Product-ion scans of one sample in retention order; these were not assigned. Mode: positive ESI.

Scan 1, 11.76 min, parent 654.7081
196.103	73
197.119	10
200.145	5
209.763	6
210.099	100
211.186	8
212.054	2
214.101	54
215.086	5
228.129	21
268.175	2
314.159	7
315.043	2
413.316	5
426.932	8
427.234	18
428.145	7
441.242	22
442.166	4
445.153	5
459.119	5
527.235	30
528.187	12
541.212	31
542.174	11
626.303	28

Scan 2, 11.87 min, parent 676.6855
218.073	17
219.149	2
232.112	11
233.172	2
236.144	6
336.141	93
337.155	18
338.080	4
350.133	57
351.166	7
354.162	11
368.173	5
449.200	14
450.249	3
463.245	38
464.260	9
549.228	44
550.122	8
550.254	3
551.170	3
562.160	3
563.251	100
564.231	23
565.184	3
632.346	2

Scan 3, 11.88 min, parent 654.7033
185.940	3
196.078	100
197.119	13
200.120	12
210.123	91
211.071	9
214.124	60
215.173	3
228.048	20
229.105	5
270.210	2
282.208	3
314.043	13
328.108	3
409.085	4
414.222	4
427.223	10
441.231	29
442.198	10
459.087	4
526.306	4
527.219	34
528.237	7
529.255	6
541.244	35
542.248	10
625.240	2
625.703	2
626.321	17
626.994	4
636.150	3

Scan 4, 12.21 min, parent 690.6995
218.109	5
232.102	12
250.095	6
295.992	3
336.124	47
337.173	9
350.151	94
351.151	24
352.086	2
354.089	3
364.227	4
368.126	13
463.224	30
464.226	7
477.195	8
478.199	4
563.232	100
564.293	20
577.231	62
578.229	11
579.228	4

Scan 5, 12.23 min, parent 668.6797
196.090	30
197.075	2
200.127	7
210.113	100
211.118	16
214.073	21
228.135	33
328.340	3
414.188	4
441.207	12
442.234	9
455.249	10
458.950	4
459.158	2
541.219	25
541.941	3
542.217	8
543.277	4
555.217	16
556.243	4
640.294	16
650.223	4
651.269	2

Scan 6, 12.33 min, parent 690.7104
218.048	4
232.107	15
233.115	3
236.036	2
249.979	4
336.114	32
337.136	8
350.127	86
351.172	12
352.165	4
354.168	3
368.102	13
463.228	23
464.277	7
477.258	12
563.262	100
564.203	12
565.202	3
577.225	45
578.242	12
579.188	3

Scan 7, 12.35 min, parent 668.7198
196.088	18
197.079	3
200.060	7
210.102	100
211.100	6
214.094	15
228.076	28
229.078	2
314.088	3
441.202	21
442.082	2
455.222	8
459.215	2
541.248	22
542.242	7
555.229	11
556.002	2
556.296	5
640.246	13
641.340	4

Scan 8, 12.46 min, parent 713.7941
210.130	16
211.103	4
214.122	2
228.111	5
541.239	3
640.295	8
641.359	3
668.302	100
669.288	27
670.312	6
696.343	6

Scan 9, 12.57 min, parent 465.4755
153.928	7
213.991	4
296.162	30
297.116	15
298.366	5
320.147	6
325.083	3
335.303	8
340.076	3
342.240	8
351.278	13
366.273	7
367.022	6
378.241	11
407.116	8
421.209	98
422.295	32
423.255	14
424.022	4
428.183	2
437.259	15
437.975	10
444.711	7
446.432	7
447.211	100
448.313	45
448.752	6
449.751	8
455.775	6

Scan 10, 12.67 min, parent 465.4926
239.117	21
240.055	8
240.244	8
249.306	11
265.068	8
296.265	49
297.287	16
318.116	10
324.234	13
339.199	15
341.272	10
351.178	13
352.404	9
379.225	10
381.406	12
390.250	8
392.315	8
394.399	11
403.178	8
404.179	11
406.298	15
411.180	9
417.281	14
421.143	18
422.325	13
423.260	17
425.216	9
434.359	11
442.702	15
444.772	9
446.349	42
447.282	100
448.150	27
448.400	58
448.992	18
449.192	45

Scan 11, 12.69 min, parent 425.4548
187.100	8
200.027	14
230.144	7
231.108	15
244.154	12
245.070	7
255.137	11
268.077	12
269.089	8
283.130	14
287.094	6
293.143	7
294.068	7
300.062	9
301.119	18
309.146	7
310.142	17
311.192	8
328.126	7
337.143	15
341.105	9
355.257	17
356.072	9
363.125	6
379.225	16
381.291	8
391.213	11
393.247	7
394.296	10
396.256	8
398.292	7
406.182	59
407.206	100
408.272	69
408.498	6
409.247	30

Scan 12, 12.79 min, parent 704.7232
210.109	2
232.103	13
250.125	4
336.128	2
350.158	93
351.144	20
352.204	3
364.158	14
365.200	4
368.192	12
477.228	26
478.250	7
495.198	3
577.242	100
578.205	20
579.224	5
591.280	10
592.259	2
660.354	2

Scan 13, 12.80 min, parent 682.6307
196.160	3
200.162	6
210.115	100
211.080	10
224.170	11
228.102	48
229.049	3
242.067	3
328.158	7
428.292	3
455.248	21
456.217	6
473.247	3
527.288	2
555.266	33
556.222	10
569.280	2
654.340	11
655.357	4
677.388	2

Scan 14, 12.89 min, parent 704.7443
232.080	16
233.102	4
250.036	5
336.167	3
350.127	100
351.161	24
352.161	2
364.155	14
365.161	6
368.149	13
477.231	28
478.201	6
495.212	3
577.257	89
578.236	24
579.270	4
590.221	3
591.199	9
592.360	4

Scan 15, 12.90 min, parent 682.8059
200.112	9
210.118	100
210.799	2
211.106	11
224.101	5
228.135	48
229.091	8
328.164	5
329.124	2
455.240	17
456.146	3
456.343	2
473.144	5
527.148	2
555.237	35
556.243	13
654.302	11
664.323	3

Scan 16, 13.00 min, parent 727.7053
210.106	21
228.142	6
455.233	5
555.256	7
682.319	100
683.315	28
684.290	3

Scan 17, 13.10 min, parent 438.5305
202.085	4
214.069	31
215.043	4
228.081	4
240.063	15
241.073	2
242.052	4
270.148	10
271.197	3
282.087	6
284.054	2
298.142	3
308.110	4
324.168	3
420.219	100
421.246	32
422.291	7

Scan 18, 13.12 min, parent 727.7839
210.128	19
211.136	5
228.076	7
436.234	6
454.151	4
455.134	3
555.533	4
556.219	7
583.663	2
681.479	3
682.329	100
683.344	37
684.328	4
684.930	3
690.379	3
691.479	3
708.471	6
709.305	4
710.336	4
712.181	2

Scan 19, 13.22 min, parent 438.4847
141.949	2
214.018	18
240.088	16
242.031	2
270.143	8
280.097	2
282.122	4
296.319	43
297.295	16
308.145	3
314.251	2
324.168	3
325.264	3
338.346	4
348.985	2
351.331	3
362.394	6
366.140	3
366.393	3
368.226	2
375.139	3
380.396	3
391.263	4
392.279	6
393.382	3
394.426	3
403.237	3
409.313	11
410.319	9
411.293	4
419.095	3
419.373	4
420.275	100
421.252	35
422.315	9
422.513	3

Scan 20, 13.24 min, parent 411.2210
121.053	4
161.133	2
171.003	2
173.047	6
175.052	5
176.079	4
188.978	3
191.040	19
201.115	2
213.030	8
215.107	18
216.143	3
217.021	3
223.167	2
225.090	5
227.197	3
229.108	2
231.138	4
265.167	3
267.045	10
268.061	5
269.111	4
285.068	3
309.261	6
323.126	8
355.273	2
369.180	3
391.152	3
391.351	3
392.274	7
393.232	100
394.274	52
395.257	4

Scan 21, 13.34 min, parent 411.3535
135.046	4
145.066	3
163.097	3
173.111	3
187.081	2
189.042	2
191.011	6
192.141	2
211.037	2
213.106	5
229.152	2
231.120	4
245.115	4
253.121	3
267.113	6
269.187	7
281.121	2
283.024	2
284.184	3
285.192	4
286.062	2
287.139	4
295.171	4
299.151	2
309.072	5
323.183	7
327.167	5
335.206	2
337.256	2
341.199	3
352.286	4
375.268	4
391.229	4
392.308	13
393.250	100
394.297	51

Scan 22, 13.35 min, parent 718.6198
232.042	5
246.126	11
350.152	28
351.141	5
364.165	75
365.141	16
366.118	3
368.180	3
378.185	7
382.151	4
477.203	12
491.236	17
492.215	6
591.270	100
592.238	19
593.306	4
605.294	6
673.102	2
699.352	4
700.360	5
701.295	3
702.487	3

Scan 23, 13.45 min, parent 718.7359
232.065	10
246.068	7
350.127	27
351.187	5
364.154	65
365.173	13
366.252	3
368.155	7
382.191	8
477.250	8
491.243	19
492.242	5
591.253	100
592.247	27
593.261	3

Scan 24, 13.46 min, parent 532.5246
236.169	4
296.326	20
297.344	5
314.342	4
496.418	2
514.457	100
515.426	38
516.450	7

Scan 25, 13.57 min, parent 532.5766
296.298	21
297.292	2
513.428	6
514.462	100
515.455	36
516.437	7

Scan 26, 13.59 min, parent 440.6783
161.106	4
185.196	4
199.116	5
203.208	4
269.160	5
285.028	4
296.324	22
297.331	8
299.233	6
301.161	4
314.176	8
315.109	4
324.216	6
327.265	4
338.274	12
340.264	4
352.209	4
354.294	12
355.243	6
356.313	4
366.264	5
368.398	6
378.397	3
393.347	4
394.256	5
395.396	7
397.272	4
404.349	92
405.323	27
408.339	4
411.361	6
417.055	5
421.328	25
422.375	100
423.291	47
424.308	13

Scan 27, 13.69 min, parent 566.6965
232.897	2
240.179	2
254.082	5
267.189	3
267.742	3
313.237	3
341.265	72
342.293	14
359.226	6
359.944	2
385.668	8
386.225	3
387.238	100
387.738	50
388.182	46
388.709	25
389.187	6
389.864	2
408.388	2
416.927	2
417.162	5
435.268	2
489.124	2
491.168	3
507.234	13
511.068	3
530.513	4
547.239	3
548.381	4

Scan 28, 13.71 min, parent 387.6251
123.095	5
166.954	3
208.981	5
233.045	5
237.023	2
241.024	15
241.957	2
242.930	3
246.852	2
248.983	3
254.062	18
267.149	5
268.116	2
319.053	2
331.080	3
341.269	100
342.324	17
343.355	2
345.057	2
361.217	2
368.170	2
368.351	6
371.022	2

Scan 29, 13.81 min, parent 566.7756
176.853	2
221.055	5
225.070	3
296.348	3
299.255	2
309.043	4
313.187	5
315.084	3
327.110	18
357.270	14
378.270	2
387.136	2
387.709	2
397.229	5
422.334	8
424.375	2
440.342	14
453.497	3
463.337	9
478.086	2
507.287	4
507.599	3
511.362	13
518.408	2
519.259	4
520.393	3
521.122	3
530.369	8
531.227	5
547.171	5
547.482	5
548.364	35
549.286	16
549.543	3
550.391	8
551.333	100

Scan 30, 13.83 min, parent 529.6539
176.064	11
263.804	10
284.135	11
297.246	11
306.366	10
310.351	100
311.282	26
319.147	10
328.997	10
349.255	11
360.803	10
382.241	10
391.210	11
398.294	11
401.057	19
417.305	20
419.303	13
441.202	24
453.272	10
470.033	14
470.283	9
471.084	17
483.229	17
484.473	31
485.480	12
487.283	30
488.958	16
492.569	17
495.141	17
509.297	13
510.300	24
511.344	56
511.723	10
512.378	54
513.179	13
520.332	42

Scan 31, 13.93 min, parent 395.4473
185.130	5
195.105	3
199.125	5
201.127	4
211.148	5
213.101	6
228.047	3
237.195	4
241.138	12
251.135	29
252.164	9
253.114	10
265.200	5
267.203	7
268.090	10
269.177	40
270.153	8
271.149	15
279.286	3
283.203	8
284.157	3
293.190	36
294.180	12
297.179	7
298.154	4
307.205	23
308.178	4
311.175	100
312.211	15
313.280	3
325.187	15
335.208	14
337.226	7
376.399	27
377.271	94
378.277	21

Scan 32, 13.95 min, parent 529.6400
220.084	6
233.097	7
249.034	15
257.963	6
296.328	9
310.371	10
355.224	6
374.926	6
387.179	7
399.174	6
399.327	6
401.145	16
402.266	6
404.468	7
417.242	12
450.448	9
457.236	9
466.414	7
467.260	8
470.324	6
474.228	10
483.254	60
484.203	19
484.405	13
485.225	35
487.054	11
487.336	9
488.148	7
489.190	9
492.278	6
501.339	8
510.320	52
511.352	23
512.318	100
513.290	25
519.798	7

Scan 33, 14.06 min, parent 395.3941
159.164	6
185.048	7
197.155	6
201.027	6
215.080	5
223.119	7
225.169	8
227.099	13
237.132	7
241.079	10
251.140	29
252.132	10
253.163	14
267.085	8
268.134	13
269.156	47
270.198	10
271.107	13
283.135	8
293.204	23
294.170	8
296.352	10
297.210	11
307.185	17
308.236	7
311.176	89
312.240	10
325.170	13
325.341	6
335.215	14
337.257	7
352.363	5
375.298	19
376.317	57
377.252	100
378.276	53

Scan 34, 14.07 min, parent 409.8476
121.044	3
133.164	7
137.079	5
147.132	4
159.075	4
161.082	3
175.039	4
189.054	11
217.104	5
229.070	6
231.174	3
239.097	3
241.163	3
249.108	4
257.158	10
267.108	7
269.060	7
281.099	4
283.127	26
284.182	6
285.113	100
286.155	13
287.087	4
296.061	3
297.142	5
307.109	6
311.146	6
321.200	7
325.104	5
339.120	41
340.178	6
381.199	4
390.309	6
391.217	18
392.264	12
393.292	6

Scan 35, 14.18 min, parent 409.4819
123.159	10
133.079	12
189.085	14
189.996	13
191.064	11
213.066	10
215.018	11
230.072	12
243.112	10
255.179	11
257.166	10
267.108	15
270.079	14
283.094	30
284.131	14
285.155	55
286.023	14
296.362	18
309.078	13
321.236	15
332.308	13
338.326	14
339.229	21
348.274	29
350.287	16
351.174	12
352.221	20
362.122	11
364.263	18
366.170	10
378.341	34
382.346	11
390.309	61
391.307	46
392.290	100
393.281	36

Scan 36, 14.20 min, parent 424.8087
187.056	6
191.201	9
213.118	5
229.161	6
253.115	5
257.158	7
267.148	7
269.200	21
271.124	6
279.195	5
285.110	6
297.211	85
298.175	15
309.237	52
310.222	18
311.231	60
312.157	7
312.372	5
313.167	11
325.223	25
337.259	8
364.326	9
379.197	8
382.209	24
382.680	6
399.697	5
400.322	7
402.166	6
402.449	8
403.170	6
403.765	6
405.296	100
406.244	39
407.320	41
407.980	6
408.312	14

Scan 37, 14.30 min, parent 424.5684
296.353	11
338.332	2
350.325	16
351.359	3
352.350	2
360.412	5
388.305	4
396.365	6
397.388	2
406.338	100
407.341	32
408.344	4

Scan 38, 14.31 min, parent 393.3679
121.068	16
133.157	19
148.988	77
150.019	70
155.036	18
157.053	16
159.177	18
181.051	18
182.075	17
209.097	34
213.082	17
227.103	21
229.082	19
249.055	17
251.105	30
253.085	16
260.132	24
265.235	25
267.134	30
268.109	100
269.127	81
269.974	18
280.126	17
281.068	72
296.115	22
305.136	21
306.904	19
323.176	18
333.085	17
335.347	27
336.272	18
346.240	20
364.352	16
374.299	18
375.145	40
376.146	48

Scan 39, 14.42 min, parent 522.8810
226.053	6
255.228	5
256.266	2
265.022	3
270.273	69
271.309	24
296.290	6
297.234	3
298.314	100
298.900	3
299.313	19
300.319	2
327.241	2
349.116	3
353.366	3
381.209	3
446.459	4
474.522	2
478.402	3
480.216	3
489.397	3
500.584	2
504.250	6
505.237	4
506.334	5
506.962	2
509.974	2

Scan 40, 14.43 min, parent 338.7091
107.037	4
121.087	6
123.079	7
125.124	6
135.112	10
163.098	9
177.152	5
179.048	6
181.146	3
185.211	3
188.967	5
191.061	5
205.143	10
207.109	3
209.004	4
209.235	3
211.179	4
212.177	7
224.022	5
227.083	3
237.125	4
240.090	7
240.898	3
247.173	6
254.301	10
255.197	3
256.267	3
268.320	8
296.280	4
303.294	97
303.991	4
304.340	26
319.148	7
320.263	4
321.267	100
322.271	41

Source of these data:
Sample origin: Fungi
MS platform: amaZon X
Preparation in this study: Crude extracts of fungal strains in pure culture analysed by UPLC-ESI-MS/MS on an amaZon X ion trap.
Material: crude extract of pure fungal culture
Method: UPLC-ESI-MS/MS, amaZon X
Setting: root endosphere isolate
Title: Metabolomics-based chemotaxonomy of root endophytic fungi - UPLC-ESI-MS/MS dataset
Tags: Endophytes, Fungi
Accession: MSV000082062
